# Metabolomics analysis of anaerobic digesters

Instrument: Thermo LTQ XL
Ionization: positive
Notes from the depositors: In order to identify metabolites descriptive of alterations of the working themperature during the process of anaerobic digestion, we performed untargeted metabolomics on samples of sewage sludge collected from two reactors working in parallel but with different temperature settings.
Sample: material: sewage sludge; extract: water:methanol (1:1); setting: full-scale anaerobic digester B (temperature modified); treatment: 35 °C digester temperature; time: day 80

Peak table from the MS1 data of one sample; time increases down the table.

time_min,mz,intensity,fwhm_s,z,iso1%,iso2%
16.48,158.001,8.3e3,9,-,-,-
16.49,138.938,2.3e4,12,-,-,-
16.49,358.012,1.4e4,52,-,-,-
16.49,568.332,1.0e4,20,-,-,-
16.49,286.107,8.5e3,8,-,-,-
16.51,104.992,2.9e4,45,-,-,-
16.51,325.073,1.6e4,18,-,-,-
16.51,256.953,1.1e4,16,-,-,-
16.52,80.993,1.4e4,7,-,-,-
16.54,112.896,1.6e4,8,-,-,-
16.54,164.080,1.2e4,23,-,-,-
16.54,273.167,8.4e3,4,-,-,-
16.55,88.075,8.4e4,142,-,-,-
16.57,274.274,1.2e4,12,-,-,-
16.57,98.000,8.1e3,4,-,-,-
16.57,59.067,7.9e3,12,-,-,-
16.58,200.031,1.5e4,19,-,-,-
16.58,81.520,9.6e3,12,-,-,-
16.60,158.996,2.8e5,12,-,-,-
16.60,287.116,6.7e4,13,-,-,-
16.60,200.019,3.9e4,10,-,-,-
16.60,200.027,3.6e4,30,-,-,-
16.60,164.140,1.2e4,25,-,-,-
16.60,208.990,1.2e4,8,-,-,-
16.60,157.998,1.1e4,23,-,-,-
16.60,217.104,9.9e3,20,-,-,-
16.60,194.645,9.8e3,81,-,-,-
16.60,83.060,9.7e3,20,-,-,-
16.60,167.964,9.5e3,15,-,-,-
16.61,241.529,1.1e4,7,-,-,-
16.61,82.026,9.8e3,8,-,-,-
16.61,197.960,9.2e3,16,-,-,-
16.61,239.106,8.9e3,12,-,-,-
16.63,277.478,1.2e4,12,-,-,-
16.64,87.091,8.5e4,26,-,-,-
16.64,164.106,6.1e4,8,-,-,-
16.64,59.059,3.8e4,5,-,-,-
16.64,118.086,3.7e4,87,-,-,-
16.64,200.018,2.7e4,19,-,-,-
16.64,164.120,1.1e4,11,-,-,-
16.64,411.321,1.1e4,7,-,-,-
16.64,109.076,8.9e3,4,-,-,-
16.64,330.897,8.8e3,7,-,-,-
16.65,158.985,2.2e4,12,-,-,-
16.65,256.948,1.2e4,17,-,-,-
16.65,503.376,9.2e3,13,-,-,-
16.67,463.302,2.4e4,37,-,-,-
16.67,325.072,1.6e4,19,-,-,-
16.67,151.096,1.3e4,42,-,-,-
16.68,96.921,1.7e4,24,-,-,-
16.68,168.123,1.3e4,31,-,-,-
16.70,158.996,2.7e5,19,-,-,-
16.70,136.940,1.7e5,28,-,-,-
16.70,356.472,1.4e4,12,-,-,-
16.70,202.027,1.3e4,28,-,-,-
16.70,163.132,1.0e4,9,-,-,-
16.70,143.994,9.5e3,27,-,-,-
16.70,193.142,8.1e3,10,-,-,-
16.71,378.321,9.0e3,10,-,-,-
16.73,183.061,9.0e3,4,-,-,-
16.74,200.019,2.2e4,10,-,-,-
16.74,90.525,8.6e3,20,-,-,-
16.76,146.093,1.7e4,29,-,-,-
16.77,261.131,1.1e4,14,-,-,-
16.79,87.091,6.2e4,15,-,-,-
16.79,112.895,2.7e4,57,-,-,-
16.79,200.013,1.3e4,6,-,-,-
16.79,191.022,1.1e4,28,-,-,-
16.80,223.005,8.5e3,6,-,-,-
16.82,153.090,1.6e4,16,-,-,-
16.83,118.086,2.6e4,12,-,-,-
16.83,172.907,1.3e4,4,-,-,-
16.83,568.331,1.3e4,14,-,-,-
16.83,146.094,1.2e4,11,-,-,-
16.83,328.321,8.3e3,7,-,-,-
16.85,166.114,1.1e4,37,-,-,-
16.85,243.287,1.0e4,12,-,-,-
16.86,277.478,9.0e3,7,-,-,-
16.86,180.995,8.9e3,7,-,-,-
16.86,109.076,8.8e3,13,-,-,-
16.86,208.990,8.2e3,12,-,-,-
16.88,200.019,2.7e4,21,-,-,-
16.88,232.929,8.2e3,17,-,-,-
16.91,105.042,1.8e4,13,-,-,-
16.91,104.107,1.5e4,9,-,-,-
16.91,193.142,1.5e4,5,-,-,-
16.91,59.073,8.4e3,53,-,-,-
16.92,104.992,2.9e4,33,-,-,-
16.92,98.975,2.1e4,24,-,-,-
16.94,158.985,2.2e4,5,-,-,-
16.94,59.061,2.1e4,10,-,-,-
16.95,105.042,1.9e4,34,-,-,-
16.95,200.014,1.1e4,18,-,-,-
16.95,200.031,1.0e4,5,-,-,-
16.95,79.991,8.6e3,8,-,-,-
16.97,164.106,5.7e4,16,-,-,-
16.98,165.109,1.7e5,34,-,-,-
16.98,81.987,4.4e4,9,-,-,-
16.98,458.347,1.9e4,76,-,-,-
16.98,325.072,1.8e4,8,-,-,-
16.98,213.934,1.7e4,79,-,-,-
16.98,274.274,1.0e4,21,-,-,-
16.98,159.999,9.5e3,21,-,-,-
17.00,112.896,1.6e4,5,-,-,-
17.00,551.354,8.3e3,23,-,-,-
17.01,164.106,3.8e4,16,-,-,-
17.04,124.094,2.5e4,12,-,-,-
17.04,77.071,2.0e4,12,-,-,-
17.06,96.921,1.5e4,12,-,-,-
17.06,164.120,1.1e4,12,-,-,-
17.06,524.305,1.1e4,21,-,-,-
17.07,158.996,2.1e5,36,-,-,-
17.07,200.042,1.2e4,44,-,-,-
17.07,321.130,9.3e3,5,-,-,-
17.09,391.284,1.5e4,45,-,-,-
17.09,183.061,1.3e4,21,-,-,-
17.09,114.892,1.2e4,12,-,-,-
17.09,243.287,1.1e4,14,-,-,-
17.09,65.019,9.6e3,21,-,-,-
17.09,195.122,8.6e3,19,-,-,-
17.10,74.096,1.2e5,267,-,-,-
17.10,464.307,9.5e3,22,-,-,-
17.12,81.988,4.6e4,16,-,-,-
17.12,268.097,2.5e4,4,-,-,-
17.12,104.992,2.3e4,24,-,-,-
17.12,406.202,8.0e3,11,-,-,-
17.13,59.059,3.1e4,4,-,-,-
17.14,136.940,1.5e5,46,-,-,-
17.14,208.990,1.1e4,7,-,-,-
17.14,232.929,8.7e3,14,-,-,-
17.16,287.117,7.4e4,35,-,-,-
17.16,164.106,4.0e4,12,-,-,-
17.16,87.091,3.5e4,25,-,-,-
17.16,158.985,1.6e4,20,-,-,-
17.16,167.964,1.1e4,18,-,-,-
17.17,590.425,1.5e4,20,-,-,-
17.17,378.321,1.1e4,9,-,-,-
17.17,305.156,9.5e3,6,-,-,-
17.19,124.087,9.9e3,48,-,-,-
17.20,104.107,1.6e4,26,-,-,-
17.20,183.047,1.2e4,9,-,-,-
17.22,101.071,4.8e4,7,-,-,-
17.22,256.939,1.3e4,45,-,-,-
17.23,146.094,1.4e4,11,-,-,-
17.23,150.094,1.1e4,45,-,-,-
17.23,199.001,9.5e3,5,-,-,-
17.26,326.067,1.5e4,11,-,-,-
17.26,207.159,8.0e3,27,-,-,-
17.28,164.113,6.2e4,13,-,-,-
17.28,200.027,2.9e4,15,-,-,-
17.28,164.104,2.9e4,6,-,-,-
17.28,200.019,2.4e4,5,-,-,-
17.28,139.990,1.7e4,9,-,-,-
17.28,204.141,1.0e4,20,-,-,-
17.29,164.106,6.9e4,5,-,-,-
17.29,200.019,2.3e4,25,-,-,-
17.29,164.080,1.2e4,36,-,-,-
17.29,298.994,1.2e4,29,-,-,-
17.29,277.105,1.1e4,6,-,-,-
17.29,306.263,1.1e4,8,-,-,-
17.29,200.014,9.7e3,15,-,-,-
17.31,136.940,1.3e5,10,-,-,-
17.31,164.120,1.2e4,15,-,-,-
17.31,307.488,1.0e4,12,-,-,-
17.31,261.130,9.7e3,14,-,-,-
17.31,551.355,8.5e3,12,-,-,-
17.31,109.076,8.0e3,11,-,-,-
17.32,196.952,2.3e5,37,-,-,-
17.32,217.104,1.1e4,4,-,-,-
17.32,568.332,9.2e3,22,-,-,-
17.32,83.060,9.1e3,14,-,-,-
17.35,191.022,8.2e3,19,-,-,-
17.37,181.028,4.5e5,24,-,-,-
17.37,316.001,1.8e4,11,-,-,-
17.37,105.042,1.5e4,8,-,-,-
17.38,158.985,1.6e4,10,-,-,-
17.38,199.180,9.9e3,7,-,-,-
17.40,164.106,3.8e4,9,-,-,-
17.40,164.140,1.3e4,22,-,-,-
17.40,268.103,1.1e4,10,-,-,-
17.40,159.999,9.5e3,15,-,-,-
17.41,144.982,6.2e4,198,-,-,-
17.41,155.154,2.2e4,6,-,-,-
17.41,164.104,1.9e4,13,-,-,-
17.41,183.061,1.1e4,7,-,-,-
17.41,193.143,1.0e4,15,-,-,-
17.43,165.109,1.9e5,21,-,-,-
17.43,77.071,2.0e4,20,-,-,-
17.44,200.014,1.1e4,6,-,-,-
17.46,117.114,1.4e4,15,-,-,-
17.46,286.108,1.1e4,9,-,-,-
17.46,163.132,9.2e3,10,-,-,-
17.47,287.117,7.7e4,18,-,-,-
17.47,164.121,1.2e4,9,-,-,-
17.47,267.172,1.1e4,13,-,-,-
17.47,256.949,8.2e3,13,-,-,-
17.49,118.086,2.5e4,21,-,-,-
17.50,268.103,1.0e4,5,-,-,-
17.53,59.061,3.1e4,4,-,-,-
17.53,105.042,1.8e4,15,-,-,-
17.55,164.107,6.3e4,13,-,-,-
17.55,325.073,1.8e4,5,-,-,-
17.55,274.274,1.1e4,38,-,-,-
17.55,286.105,1.1e4,8,-,-,-
17.56,140.002,4.5e5,5,-,-,-
17.56,287.116,7.2e4,9,-,-,-
17.56,98.975,1.6e4,6,-,-,-
17.56,206.992,1.4e4,89,-,-,-
17.56,480.280,9.3e3,16,-,-,-
17.58,306.264,8.1e3,14,-,-,-
17.58,109.076,8.0e3,20,-,-,-
17.59,204.995,2.2e4,65,-,-,-
17.59,146.093,1.2e4,12,-,-,-
17.59,195.122,8.0e3,10,-,-,-
17.62,104.992,2.3e4,20,-,-,-
17.62,98.975,1.7e4,20,-,-,-
17.64,164.107,4.6e4,3,-,-,-
17.64,217.104,1.1e4,14,-,-,-
17.64,164.119,1.0e4,12,-,-,-
17.64,503.377,8.7e3,14,-,-,-
17.64,131.162,8.2e3,14,-,-,-
17.65,218.033,1.9e5,69,-,-,-
17.65,112.895,3.3e4,45,-,-,-
17.65,206.992,1.3e4,5,-,-,-
17.65,590.425,1.1e4,19,-,-,-
17.67,150.094,9.5e3,26,-,-,-
17.68,277.478,7.9e3,7,-,-,-
17.69,200.019,2.7e4,13,-,-,-
17.69,87.091,2.0e4,17,-,-,-
17.69,200.028,2.0e4,21,-,-,-
17.69,286.122,1.0e4,4,-,-,-
17.69,165.115,9.4e3,10,-,-,-
17.69,165.050,8.3e3,18,-,-,-
17.69,218.943,8.0e3,7,-,-,-
17.71,286.120,1.3e4,20,-,-,-
17.72,104.992,2.3e4,23,-,-,-
17.72,391.284,1.6e4,32,-,-,-
17.72,317.989,8.6e3,40,-,-,-
17.72,321.131,8.4e3,11,-,-,-
17.74,140.002,4.4e5,18,-,-,-
17.74,241.529,9.9e3,13,-,-,-
17.74,568.332,8.5e3,6,-,-,-
17.75,114.892,1.5e4,7,-,-,-
17.75,194.646,9.4e3,37,-,-,-
17.77,105.042,1.6e4,33,-,-,-
17.78,114.091,2.1e4,12,-,-,-
17.80,181.028,4.3e5,6,-,-,-
17.80,118.086,3.5e4,45,-,-,-
17.80,146.093,2.1e4,10,-,-,-
17.80,165.965,1.7e4,22,-,-,-
17.80,306.264,1.2e4,21,-,-,-
17.80,240.015,9.7e3,16,-,-,-
17.81,165.109,1.9e5,18,-,-,-
17.81,268.103,8.9e3,15,-,-,-
17.83,298.994,1.1e4,23,-,-,-
17.83,81.044,8.4e3,7,-,-,-
17.83,217.105,8.2e3,16,-,-,-
17.84,114.091,2.1e4,46,-,-,-
17.84,316.002,1.8e4,28,-,-,-
17.84,243.287,1.4e4,12,-,-,-
17.84,66.149,1.3e4,59,-,-,-
17.84,151.096,1.2e4,16,-,-,-
17.84,267.172,1.0e4,8,-,-,-
17.84,256.946,9.7e3,16,-,-,-
17.84,261.130,9.5e3,22,-,-,-
17.86,98.975,2.2e4,8,-,-,-
17.86,158.985,1.8e4,13,-,-,-
17.86,105.042,1.4e4,4,-,-,-
17.86,288.117,1.2e4,17,-,-,-
17.86,79.991,1.1e4,10,-,-,-
17.87,414.321,1.8e4,12,-,-,-
17.87,96.921,1.6e4,11,-,-,-
17.87,146.095,1.4e4,9,-,-,-
17.87,117.114,1.2e4,6,-,-,-
17.87,166.114,1.2e4,47,-,-,-
17.87,330.337,1.1e4,44,-,-,-
17.89,191.022,1.2e4,6,-,-,-
17.89,200.031,8.5e3,11,-,-,-
17.90,286.106,1.1e4,29,-,-,-
17.92,164.106,7.9e4,3,-,-,-
17.92,200.019,2.5e4,4,-,-,-
17.93,158.985,1.2e4,22,-,-,-
17.93,302.305,9.8e3,11,-,-,-
17.95,196.952,1.7e5,15,-,-,-
17.95,204.141,1.2e4,23,-,-,-
17.95,167.964,1.2e4,25,-,-,-
17.95,458.350,1.1e4,7,-,-,-
17.98,164.119,1.5e4,21,-,-,-
17.98,255.989,1.0e4,19,-,-,-
17.99,164.116,2.2e4,18,-,-,-
17.99,146.095,1.0e4,5,-,-,-
17.99,167.110,9.6e3,12,-,-,-
17.99,183.061,8.8e3,4,-,-,-
18.01,200.019,2.1e4,25,-,-,-
18.01,164.120,1.4e4,17,-,-,-
18.01,200.014,8.1e3,8,-,-,-
18.02,256.952,1.3e4,4,-,-,-
18.02,199.180,1.1e4,11,-,-,-
18.02,288.117,9.8e3,18,-,-,-
18.04,181.028,4.1e5,23,-,-,-
18.04,158.996,1.7e5,41,-,-,-
18.04,286.121,1.2e4,10,-,-,-
18.04,164.121,1.2e4,9,-,-,-
18.04,181.979,8.0e3,17,-,-,-
18.05,164.080,1.2e4,30,-,-,-
18.05,172.907,8.0e3,6,-,-,-
18.07,218.996,2.0e4,27,-,-,-
18.07,117.113,1.7e4,10,-,-,-
18.08,344.167,1.4e4,64,-,-,-
18.08,153.090,1.1e4,13,-,-,-
18.08,165.116,9.6e3,13,-,-,-
18.08,83.060,9.5e3,23,-,-,-
18.08,358.368,8.2e3,21,-,-,-
18.10,81.988,4.3e4,62,-,-,-
18.10,455.347,1.5e4,10,-,-,-
18.10,202.019,1.2e4,11,-,-,-
18.10,590.425,1.1e4,56,-,-,-
18.10,167.964,9.2e3,22,-,-,-
18.10,256.951,9.0e3,27,-,-,-
18.11,165.109,1.7e5,5,-,-,-
18.11,77.071,2.4e4,30,-,-,-
18.11,150.094,1.5e4,8,-,-,-
18.11,326.067,1.3e4,35,-,-,-
18.11,193.143,1.0e4,7,-,-,-
18.11,109.076,9.6e3,45,-,-,-
18.11,547.403,8.6e3,6,-,-,-
18.13,104.107,1.1e4,10,-,-,-
18.17,165.109,1.6e5,8,1,6,-
18.17,166.113,1.3e4,28,-,-,-
18.17,242.087,1.1e4,13,-,-,-
18.19,140.002,4.2e5,9,-,-,-
18.19,325.072,1.9e4,14,-,-,-
18.19,164.140,1.4e4,30,-,-,-
18.20,240.015,9.8e3,9,-,-,-
18.22,105.042,1.9e4,14,-,-,-
18.22,326.068,1.4e4,11,-,-,-
18.22,268.103,1.2e4,26,-,-,-
18.22,217.104,1.1e4,18,-,-,-
18.22,261.131,8.9e3,9,-,-,-
18.23,171.149,6.9e4,346,-,-,-
18.23,286.108,1.4e4,17,-,-,-
18.23,551.354,1.1e4,7,-,-,-
18.23,146.099,9.5e3,11,-,-,-
18.23,241.528,9.2e3,8,-,-,-
18.25,256.947,1.1e4,11,-,-,-
18.27,98.975,1.7e4,13,-,-,-
18.27,503.376,9.6e3,8,-,-,-
18.27,411.322,9.3e3,8,-,-,-
18.29,81.988,4.9e4,21,-,-,-
18.30,158.986,1.2e4,23,-,-,-
18.30,268.103,1.1e4,21,-,-,-
18.32,183.047,1.7e4,21,-,-,-
18.33,104.992,2.1e4,21,-,-,-
18.33,104.107,1.3e4,22,-,-,-
18.33,255.989,9.2e3,22,-,-,-
18.33,207.159,8.0e3,20,-,-,-
18.35,83.060,1.2e4,19,-,-,-
18.35,382.028,8.8e3,8,-,-,-
18.36,139.990,1.1e4,35,-,-,-
18.36,420.280,1.0e4,12,-,-,-
18.36,138.938,9.5e3,5,-,-,-
18.38,146.095,1.4e4,5,-,-,-
18.38,358.367,1.0e4,11,-,-,-
18.38,358.012,9.1e3,21,-,-,-
18.38,302.305,8.5e3,11,-,-,-
18.39,158.988,1.0e4,9,-,-,-
18.41,124.086,1.0e4,38,-,-,-
18.42,414.321,1.6e4,42,-,-,-
18.42,568.333,1.1e4,36,-,-,-
18.42,199.180,9.0e3,6,-,-,-
18.44,200.026,2.5e4,7,-,-,-
18.44,123.090,1.1e4,12,-,-,-
18.45,140.002,3.6e5,5,-,-,-
18.45,326.067,1.2e4,11,-,-,-
18.45,98.974,1.1e4,6,-,-,-
18.48,267.172,8.1e3,12,-,-,-
18.51,104.992,1.8e4,38,-,-,-
18.51,524.304,1.3e4,10,-,-,-
18.53,77.071,2.3e4,13,-,-,-
18.53,153.090,1.2e4,33,-,-,-
18.54,117.113,2.2e4,13,-,-,-
18.54,261.130,1.1e4,14,-,-,-
18.54,306.264,1.1e4,35,-,-,-
18.54,317.989,8.6e3,11,-,-,-
18.56,164.106,6.0e4,12,-,-,-
18.56,81.988,4.0e4,46,-,-,-
18.56,286.106,1.4e4,26,-,-,-
18.56,82.970,1.2e4,127,-,-,-
18.57,146.980,2.9e4,10,-,-,-
18.57,200.018,1.8e4,24,-,-,-
18.59,286.119,3.4e4,4,-,-,-
18.59,158.985,1.9e4,4,-,-,-
18.59,146.094,1.7e4,12,-,-,-
18.59,206.992,1.0e4,60,-,-,-
18.59,202.027,9.6e3,21,-,-,-
18.59,256.951,8.2e3,7,-,-,-
18.60,165.109,1.8e5,25,1,7,-
18.60,112.895,2.5e4,46,-,-,-
18.60,241.528,1.1e4,15,-,-,-
18.60,298.994,8.9e3,10,-,-,-
